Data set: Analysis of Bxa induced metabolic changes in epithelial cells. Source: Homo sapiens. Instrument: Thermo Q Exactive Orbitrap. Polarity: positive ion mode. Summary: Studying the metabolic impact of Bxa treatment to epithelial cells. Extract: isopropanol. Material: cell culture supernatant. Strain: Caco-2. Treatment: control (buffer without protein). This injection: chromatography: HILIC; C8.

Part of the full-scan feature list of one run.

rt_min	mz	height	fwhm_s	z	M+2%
0.45	708.512	8.9e5	1	1	13
0.46	145.170	3.0e5	4	1	-
0.57	196.170	3.1e5	4	-	-
0.65	196.170	3.0e5	3	-	-
0.75	196.170	2.9e5	5	-	-
0.82	196.170	3.0e5	13	-	-
0.85	262.180	2.7e5	61	-	-
0.87	198.185	4.4e5	7	-	-
0.91	296.046	4.5e5	6	1	-
0.91	272.970	3.7e5	8	-	-
0.92	250.988	1.6e6	9	-	-
0.92	486.346	2.3e5	5	1	4
1.04	355.064	2.2e6	7	1	4
1.10	196.170	2.9e5	11	-	-
1.15	269.035	2.8e5	5	-	-
1.15	310.062	2.3e5	5	1	-
1.16	265.003	1.3e7	5	1	-
1.16	241.004	3.3e6	5	1	-
1.26	196.170	3.0e5	3	-	-
1.34	196.170	2.9e5	10	-	-
1.42	265.004	2.2e5	6	-	-
1.44	369.352	8.9e5	4	1	4
1.44	690.619	2.7e5	3	1	8
1.46	684.203	2.2e5	3	1	39
1.47	610.185	4.5e5	3	1	30
1.48	663.454	2.8e6	3	1	11
1.48	680.481	2.6e6	3	1	11
1.48	708.512	3.7e5	3	1	12
1.48	536.166	2.5e5	4	1	25
1.52	654.332	6.7e6	5	1	8
1.52	637.306	1.4e6	5	1	8
1.53	682.364	3.5e5	6	1	9
1.53	391.285	2.9e5	3	1	3
1.58	484.255	2.7e6	4	1	4
1.58	556.276	2.8e5	4	1	5
1.58	506.239	6.3e5	4	1	5
1.59	279.159	2.1e5	5	1	-
1.61	149.023	2.0e5	6	1	-
1.61	446.239	5.2e5	4	1	3
1.61	407.280	4.1e5	4	1	3
1.61	269.100	2.8e5	3	1	4
1.61	578.260	2.4e5	3	1	6
1.62	407.016	5.0e5	3	1	8
1.62	442.171	3.1e5	4	1	4
1.63	490.265	4.9e5	4	1	4
1.63	614.245	2.7e5	3	1	6
1.64	502.244	5.0e5	3	1	5
1.64	430.244	3.5e5	4	1	-
1.64	413.217	5.5e5	4	1	3
1.65	534.292	2.6e5	4	1	5
1.66	277.128	4.6e5	3	1	-
1.66	522.239	3.8e5	3	1	17
1.66	449.149	2.8e5	3	1	-
1.68	263.082	3.4e5	3	1	-
1.68	388.161	2.5e5	3	1	-
1.69	267.172	4.0e5	3	1	-
1.74	399.251	1.1e6	2	1	2
1.76	338.342	4.9e6	3	1	2
1.76	675.677	2.3e5	2	1	10
1.77	226.180	1.9e6	3	1	1
1.77	228.196	1.4e6	3	1	-
1.77	244.191	8.6e5	3	1	-
1.77	209.154	3.6e5	3	1	-
1.77	208.170	3.4e5	3	1	-
1.77	408.309	2.4e5	3	1	-
1.77	191.143	2.1e5	3	1	-
1.77	173.132	2.0e5	3	1	-
1.77	198.185	4.2e5	27	-	-
1.77	285.095	3.2e5	3	1	4
1.78	387.194	6.6e5	3	1	2
1.83	265.003	5.7e7	3	1	-
1.83	279.019	2.1e6	4	1	-
1.83	501.990	1.5e6	2	1	-
1.83	310.062	1.2e6	3	1	-
1.83	237.993	6.5e5	3	1	-
1.83	223.977	4.8e5	3	-	-
1.83	282.030	4.0e5	3	1	-
1.83	241.004	2.7e5	3	-	-
1.83	487.974	2.2e5	2	1	-
1.83	367.133	3.9e6	4	1	4
1.83	283.051	2.3e5	3	1	-
1.83	352.322	2.0e5	3	1	-
1.86	355.064	1.1e7	5	1	4
1.87	377.046	2.0e5	5	1	5
1.90	228.196	1.1e6	2	1	-
1.90	226.180	3.8e5	2	1	-
1.90	244.191	2.9e5	2	1	-
1.90	526.432	2.7e5	2	1	5
1.90	482.406	2.3e5	2	1	-
1.90	570.458	2.0e5	2	1	-
1.90	438.379	2.0e5	2	1	-
1.90	192.102	3.9e5	2	1	-
1.90	217.107	2.9e5	3	1	-
1.94	214.090	1.7e6	7	1	5
1.95	262.180	7.8e5	10	1	1
1.97	552.061	2.0e5	11	-	-
1.99	713.068	1.2e6	12	1	-
1.99	711.071	1.0e6	12	-	-
1.99	717.062	5.4e5	12	1	-
1.99	709.074	5.2e5	12	1	-
1.99	340.048	4.9e5	12	-	-
1.99	287.044	3.3e5	12	-	-
1.99	446.054	2.1e5	12	1	59
2.00	338.051	6.2e5	12	-	-
2.00	285.047	5.1e5	12	-	-
2.00	283.050	3.2e5	12	-	-
2.00	336.054	3.1e5	11	-	-
2.00	177.044	2.9e5	11	-	-
2.00	179.041	2.8e5	12	-	-
2.01	330.301	2.8e5	10	1	-
2.01	342.045	2.0e5	11	-	-
2.02	715.065	9.8e5	12	1	-
2.02	719.059	2.2e5	12	1	-
2.04	288.290	3.8e5	10	1	2
2.04	316.321	3.0e5	8	1	-
2.10	367.132	2.9e6	6	1	4
2.19	196.170	2.3e5	60	-	-
2.22	335.106	1.5e6	9	1	4
2.24	217.107	3.8e5	4	1	-
2.24	235.118	2.3e5	4	1	-
2.25	438.379	2.4e5	3	1	4
2.26	228.196	1.9e6	2	1	-
2.26	226.180	6.2e5	2	1	2
2.26	244.191	5.9e5	2	1	-
2.26	369.079	3.4e5	2	1	4
2.27	355.064	7.5e6	10	1	4
2.27	231.072	4.0e5	3	1	-
2.27	188.067	3.0e5	3	-	-
2.28	377.046	2.5e5	10	1	4
2.30	180.066	2.3e5	6	1	-
2.41	194.081	8.1e5	7	1	1
2.42	160.043	3.7e6	2	-	-
2.44	162.038	3.3e5	2	-	-
2.51	114.037	4.2e5	1	-	-
2.52	114.037	5.1e5	1	-	-
2.53	335.094	2.0e5	14	1	-
2.53	357.088	2.7e6	13	1	4
2.53	692.190	3.3e5	12	-	-
2.54	114.037	5.0e5	1	-	-
2.55	691.187	9.2e5	12	-	-
2.55	335.106	3.3e7	13	1	4
2.55	160.043	2.1e7	14	1	5
2.55	176.071	7.3e6	7	1	-
2.55	352.133	1.5e6	12	1	-
2.55	349.086	1.3e6	14	1	4
2.55	114.037	5.4e5	3	-	-
2.55	305.096	3.2e5	13	1	-
2.55	307.111	2.4e5	13	-	-
2.57	267.098	4.5e5	18	-	-
2.60	114.037	4.6e5	2	-	-
2.61	176.071	7.1e6	5	-	-
2.61	380.164	1.3e6	17	1	4
2.61	114.037	4.6e5	2	-	-
2.71	114.037	2.2e5	3	-	-
2.77	198.185	2.4e5	5	-	-
2.79	318.136	1.0e6	22	-	-
2.79	198.185	2.4e5	1	-	-
2.81	221.121	1.6e6	5	-	-
2.83	198.185	2.3e5	3	-	-
2.84	220.118	1.7e7	10	1	1
2.84	202.107	3.4e5	7	1	-
2.84	242.100	2.6e5	7	-	-
2.84	317.139	2.5e5	19	-	-
3.04	196.170	2.0e5	6	-	-
3.15	86.060	2.5e5	8	-	-
3.19	196.170	2.0e5	6	-	-
3.23	114.091	1.9e6	3	1	-
3.24	196.170	2.1e5	3	-	-
3.30	114.091	2.5e6	6	1	-
3.32	198.185	3.1e5	44	-	-
3.41	114.091	1.6e6	4	-	-
3.45	196.170	2.0e5	13	-	-
3.47	251.078	3.4e5	19	1	-
3.47	137.046	2.3e5	5	-	-
3.51	123.055	4.2e6	1	-	-
3.54	124.059	5.7e5	2	-	-
3.54	425.138	3.8e5	21	1	5
3.57	123.055	1.1e7	1	1	-
3.58	123.055	1.3e7	1	1	-
3.61	123.055	1.3e7	7	1	-
3.61	198.185	2.5e5	4	-	-
3.62	153.041	2.5e5	20	-	-
3.63	179.041	2.0e5	3	-	-
3.63	177.044	2.0e5	3	-	-
3.66	177.044	2.1e5	6	-	-
3.70	123.055	1.0e7	2	-	-
3.73	123.055	8.4e6	3	1	-
3.73	124.059	5.9e5	4	-	-
3.77	151.096	6.3e5	15	-	-
3.82	198.185	2.8e5	52	-	-
3.88	123.055	1.0e6	4	-	-
4.05	245.077	3.1e5	15	-	-
4.16	160.043	4.3e5	5	1	4
4.17	195.123	3.4e5	13	-	-
4.18	177.044	3.3e5	26	-	-
4.20	711.070	1.1e6	64	-	-
4.20	717.061	6.0e5	64	-	-
4.20	719.059	2.5e5	64	-	-
4.21	499.058	2.1e5	49	-	-
4.23	446.054	2.2e5	60	-	-
